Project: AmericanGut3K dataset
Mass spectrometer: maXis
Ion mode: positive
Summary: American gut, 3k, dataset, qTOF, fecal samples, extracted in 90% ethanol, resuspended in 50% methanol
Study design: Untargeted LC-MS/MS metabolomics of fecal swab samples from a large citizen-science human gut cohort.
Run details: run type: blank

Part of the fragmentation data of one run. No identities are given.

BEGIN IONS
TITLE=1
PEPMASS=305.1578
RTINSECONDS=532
138.8932 84
140.0526 33
157.1200 55
212.2372 72
213.2380 29
246.1511 61
276.1097 29
280.8444 40
305.1558 999
END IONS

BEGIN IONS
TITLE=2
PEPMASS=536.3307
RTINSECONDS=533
177.0093 185
223.0722 265
237.0695 210
253.0404 586
273.1552 204
281.2961 364
282.2767 999
283.2781 339
299.3118 697
309.1064 444
337.0019 234
365.1701 290
403.2848 197
421.2259 617
422.2399 204
477.2950 789
478.3066 759
534.3738 240
END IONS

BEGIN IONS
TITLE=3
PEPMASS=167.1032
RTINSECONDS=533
82.0261 141
83.0628 53
84.0441 60
85.0458 53
120.0835 50
124.0867 999
125.0839 184
126.0289 63
126.0733 63
126.1152 73
148.0930 98
150.0668 242
151.0041 53
167.1014 242
END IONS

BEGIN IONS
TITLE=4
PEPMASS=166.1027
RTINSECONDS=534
84.0469 77
95.0620 21
106.0648 38
110.0712 27
124.0862 999
125.0737 102
125.0933 176
126.0650 28
149.0223 22
149.0671 28
150.0694 24
160.9903 26
END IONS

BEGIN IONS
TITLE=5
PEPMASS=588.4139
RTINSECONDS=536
87.0398 112
117.0883 116
190.9964 140
243.9411 288
244.1687 128
247.9305 124
273.2020 112
290.2098 132
302.8236 116
310.3082 296
325.2213 144
349.2647 116
371.2309 124
389.2551 196
455.9927 136
475.9931 164
558.0175 483
586.0507 999
END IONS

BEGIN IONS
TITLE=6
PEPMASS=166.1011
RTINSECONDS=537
80.0748 27
83.0587 51
84.0447 86
97.0732 19
108.0439 17
114.8420 30
120.0793 15
121.0832 21
124.0875 496
125.0656 28
125.0891 34
126.0638 17
148.0830 23
166.0976 999
END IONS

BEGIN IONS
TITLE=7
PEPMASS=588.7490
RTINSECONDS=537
115.0751 253
117.0910 586
215.1440 593
228.0778 246
231.1130 206
249.1075 293
309.2142 166
310.3114 226
320.1335 186
343.7306 180
364.9873 173
409.2578 233
431.0249 186
475.9849 166
558.0192 999
559.0106 180
586.0491 573
587.0567 306
END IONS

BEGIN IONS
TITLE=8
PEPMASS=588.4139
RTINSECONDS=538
81.0281 139
117.0908 237
157.0001 157
206.1393 206
215.1365 179
235.1614 175
262.8359 121
265.9428 139
269.9133 116
290.9283 206
305.8776 202
420.7931 148
438.9390 139
455.9926 134
494.0177 125
531.2582 220
558.0120 421
586.0464 999
END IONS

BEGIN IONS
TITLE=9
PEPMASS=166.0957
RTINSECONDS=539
84.0487 31
124.0511 19
124.0864 727
125.0747 36
125.1077 30
148.0891 30
149.0702 43
150.0633 32
166.0982 999
END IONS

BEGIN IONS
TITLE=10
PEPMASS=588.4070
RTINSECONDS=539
125.9925 223
135.1110 196
168.0393 351
178.0688 196
223.9344 236
226.9194 236
233.1730 310
250.8607 236
265.9485 203
267.1775 243
288.9882 209
302.2043 230
312.2943 196
413.9731 331
427.3053 216
558.0157 810
559.0308 297
586.0446 999
END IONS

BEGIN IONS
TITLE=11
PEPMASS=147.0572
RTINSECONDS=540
87.0174 76
103.0507 168
104.0456 999
105.0520 79
106.0033 53
123.9605 105
130.0248 82
END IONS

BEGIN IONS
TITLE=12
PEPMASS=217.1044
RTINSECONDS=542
134.0726 63
157.0840 48
175.0731 60
176.1289 56
200.1317 60
217.1053 999
END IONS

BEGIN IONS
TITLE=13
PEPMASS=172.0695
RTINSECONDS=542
97.1027 63
113.0365 43
130.0617 999
155.0522 83
172.0732 285
END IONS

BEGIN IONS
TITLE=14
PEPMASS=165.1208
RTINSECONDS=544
83.0615 33
84.0397 56
121.0706 24
123.0923 28
124.0868 999
125.0720 70
137.1366 64
141.0649 28
147.0568 29
148.0857 66
149.0729 51
149.1077 26
END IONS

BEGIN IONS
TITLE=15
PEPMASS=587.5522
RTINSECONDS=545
117.0890 127
148.0449 36
205.1557 35
233.1742 40
253.0911 39
273.9761 34
276.8006 31
331.9498 37
372.2396 36
433.9162 40
447.2978 41
475.9893 44
476.9538 42
558.0147 176
583.8979 56
585.4882 37
586.0468 344
587.5522 999
END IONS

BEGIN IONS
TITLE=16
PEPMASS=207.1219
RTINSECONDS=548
83.0593 31
124.0874 125
125.0906 35
139.0582 38
139.0943 38
146.0551 47
147.0935 41
148.0867 237
149.0759 35
150.0644 75
150.0797 63
162.0633 53
164.9241 29
165.1126 681
166.0983 115
174.9089 37
180.1108 51
207.1228 999
END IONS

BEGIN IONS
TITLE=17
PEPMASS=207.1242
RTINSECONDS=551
83.0610 70
107.0624 57
124.0855 57
125.0826 50
137.0750 50
148.0873 316
149.0665 74
150.0641 133
160.0565 46
163.1011 55
165.0716 92
165.1116 602
166.0978 251
166.1200 102
176.1234 74
189.0873 50
190.0922 39
207.1274 999
END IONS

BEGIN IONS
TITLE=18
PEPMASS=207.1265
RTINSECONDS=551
80.9482 38
124.0744 48
125.0697 42
135.0738 56
135.0883 54
148.0845 246
149.0907 38
150.0604 52
164.0699 52
164.1183 44
165.1133 576
166.0924 166
205.1115 46
207.1250 999
END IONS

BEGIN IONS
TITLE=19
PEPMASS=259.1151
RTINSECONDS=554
90.9755 309
107.0617 142
112.0878 142
117.0579 71
145.0953 113
174.1014 105
199.8414 109
200.1221 113
214.1140 230
239.0928 88
240.1553 84
240.2777 121
259.1126 999
END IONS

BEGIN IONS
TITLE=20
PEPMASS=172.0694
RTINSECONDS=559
130.0297 75
130.0620 999
154.0077 44
155.0905 55
172.0721 590
END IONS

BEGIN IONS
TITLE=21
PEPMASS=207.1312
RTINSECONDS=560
82.9060 47
83.0605 66
123.0881 47
124.0858 230
125.0695 34
147.0899 47
148.0605 53
148.0881 407
149.0859 113
150.0653 145
163.1027 70
164.0659 79
165.1133 999
166.0989 221
167.1046 53
179.1262 106
END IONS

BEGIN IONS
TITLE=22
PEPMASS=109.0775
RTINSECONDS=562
100.0072 43
109.0768 999
END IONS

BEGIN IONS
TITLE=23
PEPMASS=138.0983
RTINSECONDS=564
97.0764 187
110.0942 55
138.1018 999
END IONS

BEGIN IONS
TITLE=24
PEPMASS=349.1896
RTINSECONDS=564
152.0084 386
168.0408 999
179.1238 431
181.1042 794
225.1310 431
242.1295 613
291.0818 500
331.0218 704
333.2887 454
346.8700 545
347.1642 636
END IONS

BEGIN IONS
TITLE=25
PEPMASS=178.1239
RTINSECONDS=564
91.0572 50
95.0615 69
124.0733 63
134.0736 94
134.1015 44
135.0664 77
136.0906 91
137.0800 58
149.0772 66
149.1124 138
151.0972 55
163.0814 88
178.1232 999
END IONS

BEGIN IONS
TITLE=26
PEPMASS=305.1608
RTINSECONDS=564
80.9478 51
91.0537 87
128.9938 41
162.0630 46
168.0427 32
172.9942 41
187.0948 39
190.0212 109
212.2395 106
220.0714 25
245.1234 32
303.1290 35
305.1565 999
END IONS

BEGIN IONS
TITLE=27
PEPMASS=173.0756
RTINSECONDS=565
113.0326 43
126.0920 51
130.0618 999
132.0657 87
173.0760 258
END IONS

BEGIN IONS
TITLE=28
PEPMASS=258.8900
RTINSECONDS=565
90.9767 999
120.0780 333
124.0872 307
159.0908 423
161.0834 230
178.0994 243
190.9049 307
216.1279 256
229.1474 295
240.2682 307
257.1138 333
257.1489 256
END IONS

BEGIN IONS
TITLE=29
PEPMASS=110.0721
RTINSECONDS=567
83.0587 92
97.0088 125
110.0704 999
END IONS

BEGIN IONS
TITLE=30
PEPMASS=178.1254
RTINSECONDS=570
79.0573 65
91.0571 87
92.0590 42
97.0717 30
109.0778 44
119.0494 203
123.0931 56
133.0719 41
135.0578 38
136.0828 54
137.0734 45
137.1083 78
140.8514 68
150.0995 32
160.0690 35
160.0987 24
161.0736 36
178.1235 999
END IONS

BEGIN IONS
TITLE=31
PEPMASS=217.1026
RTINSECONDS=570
80.9441 70
90.9758 67
117.0549 42
118.0649 72
136.0882 82
137.0841 70
149.0862 57
150.0710 90
150.0910 67
175.1277 127
176.1209 70
217.1035 999
END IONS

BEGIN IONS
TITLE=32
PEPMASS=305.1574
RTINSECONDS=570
80.9472 55
87.9819 39
91.0539 42
107.9665 32
151.0210 47
151.0603 32
164.1881 54
168.0412 27
184.8821 42
190.0269 31
212.2324 32
239.1193 25
246.0610 27
287.2057 24
292.1488 31
303.1395 122
303.1936 33
305.1578 999
END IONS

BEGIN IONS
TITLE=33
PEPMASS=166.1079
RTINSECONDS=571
84.0432 31
84.0626 22
113.9024 25
124.0515 23
124.0867 999
125.0724 96
148.0872 94
150.0645 36
151.0137 22
152.0063 22
END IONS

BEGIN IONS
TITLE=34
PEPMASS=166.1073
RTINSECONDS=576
83.0574 57
84.0433 81
107.0597 25
109.0735 21
124.0867 999
125.0334 22
125.0856 119
148.0851 26
149.0906 50
END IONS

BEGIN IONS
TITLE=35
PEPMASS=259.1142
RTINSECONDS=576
87.9726 130
90.9751 473
97.0721 135
104.0096 135
125.0347 120
147.0192 166
148.0088 94
155.9650 88
159.0694 125
176.0861 151
190.0187 312
216.0871 125
259.1172 999
END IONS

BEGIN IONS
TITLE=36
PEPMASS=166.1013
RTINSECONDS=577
81.0431 17
83.0609 46
84.0438 29
124.0876 790
125.0854 96
148.0875 54
149.0850 28
166.0978 999
END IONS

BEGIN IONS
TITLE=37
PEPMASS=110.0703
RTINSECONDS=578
83.0601 39
107.0548 29
110.0715 999
END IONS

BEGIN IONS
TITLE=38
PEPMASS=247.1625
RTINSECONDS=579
80.9456 22
124.0577 34
124.0869 999
125.0906 106
145.0619 21
148.0884 110
165.0673 30
165.1104 81
189.0963 28
193.1039 28
203.0775 26
204.1307 28
206.1410 99
207.1286 36
231.1478 27
END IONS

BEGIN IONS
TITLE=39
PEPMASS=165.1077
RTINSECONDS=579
81.0433 45
83.0615 85
84.0453 36
85.0287 25
121.0726 22
123.0770 36
123.0917 29
124.0873 999
125.0774 87
148.0855 118
149.0664 23
149.0860 27
150.0620 22
END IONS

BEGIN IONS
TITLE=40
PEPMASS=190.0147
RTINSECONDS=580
80.0506 230
84.0427 230
87.0178 362
87.9778 307
104.0069 999
107.0234 494
107.0637 329
125.0677 856
130.0252 768
146.0804 274
147.0538 307
147.9325 252
148.0836 417
149.0849 285
149.1230 307
157.0484 318
172.0395 263
174.1141 230
END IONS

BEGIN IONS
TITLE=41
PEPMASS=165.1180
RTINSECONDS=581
83.0626 38
84.0434 67
123.0899 30
124.0872 999
125.0700 31
148.0879 42
END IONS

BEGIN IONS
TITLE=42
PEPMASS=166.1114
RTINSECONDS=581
82.0275 22
83.0625 34
84.0459 97
124.0875 999
125.0608 32
125.0893 106
138.0533 21
148.0857 51
149.0888 55
151.0152 21
END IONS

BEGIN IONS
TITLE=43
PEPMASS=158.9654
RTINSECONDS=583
90.9772 999
120.0773 51
END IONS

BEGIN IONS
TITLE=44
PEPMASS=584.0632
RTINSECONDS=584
80.9499 426
90.9762 305
125.0295 296
157.1224 240
177.1168 555
182.1028 407
190.8966 379
243.0286 324
297.2935 324
313.1086 351
434.9941 296
523.3721 250
558.0298 398
559.8719 361
580.6798 287
581.0228 259
582.3719 999
584.0666 546
END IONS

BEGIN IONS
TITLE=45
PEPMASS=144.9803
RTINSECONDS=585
85.0410 193
87.0167 55
100.1119 39
104.0444 111
121.9667 999
123.9628 27
131.9617 281
144.9822 486
END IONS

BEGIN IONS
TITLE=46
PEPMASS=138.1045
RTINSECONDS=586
95.0611 31
119.0610 52
121.0764 50
122.0849 61
138.1027 999
END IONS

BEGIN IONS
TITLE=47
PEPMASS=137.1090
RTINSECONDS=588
80.0510 72
96.0818 59
97.0397 67
97.0768 75
110.0738 62
118.0387 72
120.0518 70
137.1068 999
END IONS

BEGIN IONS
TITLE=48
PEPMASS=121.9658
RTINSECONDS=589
120.9774 106
121.0744 204
121.9665 846
122.0752 194
122.0976 999
END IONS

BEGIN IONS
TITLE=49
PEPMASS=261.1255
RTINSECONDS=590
90.9781 999
146.0688 710
147.0820 657
179.1418 710
180.0740 604
190.1038 657
202.1010 604
259.1085 631
END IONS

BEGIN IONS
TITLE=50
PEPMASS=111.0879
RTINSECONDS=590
83.0512 845
106.0146 999
END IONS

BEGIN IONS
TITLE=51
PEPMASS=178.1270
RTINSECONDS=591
78.0322 23
91.0511 47
119.0488 193
120.0526 44
121.0774 25
132.9946 25
136.0952 37
138.0859 30
138.1027 25
139.0907 13
149.0726 20
161.1063 42
162.1058 23
178.1237 999
END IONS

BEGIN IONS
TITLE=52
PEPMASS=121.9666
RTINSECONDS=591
107.0625 137
121.9671 999
END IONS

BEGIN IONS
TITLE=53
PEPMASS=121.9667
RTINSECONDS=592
80.0522 410
83.0599 265
93.0705 154
108.0566 231
121.9654 999
END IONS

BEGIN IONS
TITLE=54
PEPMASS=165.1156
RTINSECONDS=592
83.0617 67
84.0404 33
122.0808 25
124.0874 999
125.0686 81
125.0867 42
136.0770 26
137.1070 27
138.1038 22
148.0875 142
149.0820 47
165.1129 956
END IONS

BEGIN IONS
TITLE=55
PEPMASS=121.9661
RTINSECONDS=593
95.0558 217
107.0561 110
113.0462 89
121.9667 999
END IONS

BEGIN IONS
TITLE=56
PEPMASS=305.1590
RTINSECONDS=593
80.9483 58
87.9751 51
91.0530 248
115.1109 46
170.0268 75
171.9978 75
190.0187 58
200.0294 60
203.1056 40
212.2359 100
213.2425 44
220.0913 42
224.0346 58
245.1159 47
286.2402 46
303.1423 152
303.1873 75
305.1563 999
END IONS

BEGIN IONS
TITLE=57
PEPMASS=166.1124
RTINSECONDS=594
83.0609 34
84.0447 33
86.0952 21
122.0724 24
124.0867 999
125.0829 157
127.0518 21
148.0871 91
149.0771 37
END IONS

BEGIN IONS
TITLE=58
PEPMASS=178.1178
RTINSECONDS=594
79.0572 95
119.0493 999
135.0285 79
138.0493 95
145.0797 91
150.1036 87
161.0758 106
END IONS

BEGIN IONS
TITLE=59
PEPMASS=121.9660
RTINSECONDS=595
121.9677 999
122.0525 168
122.0725 616
122.1102 192
END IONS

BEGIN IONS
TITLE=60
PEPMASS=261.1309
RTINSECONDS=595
90.9772 54
125.0848 24
126.0293 24
132.9883 29
133.0849 26
148.0106 20
163.1226 32
179.1063 24
192.9565 26
200.2039 24
203.0254 24
203.0622 24
215.0104 24
215.9934 18
220.1732 18
222.9865 36
259.1091 20
261.1310 999
END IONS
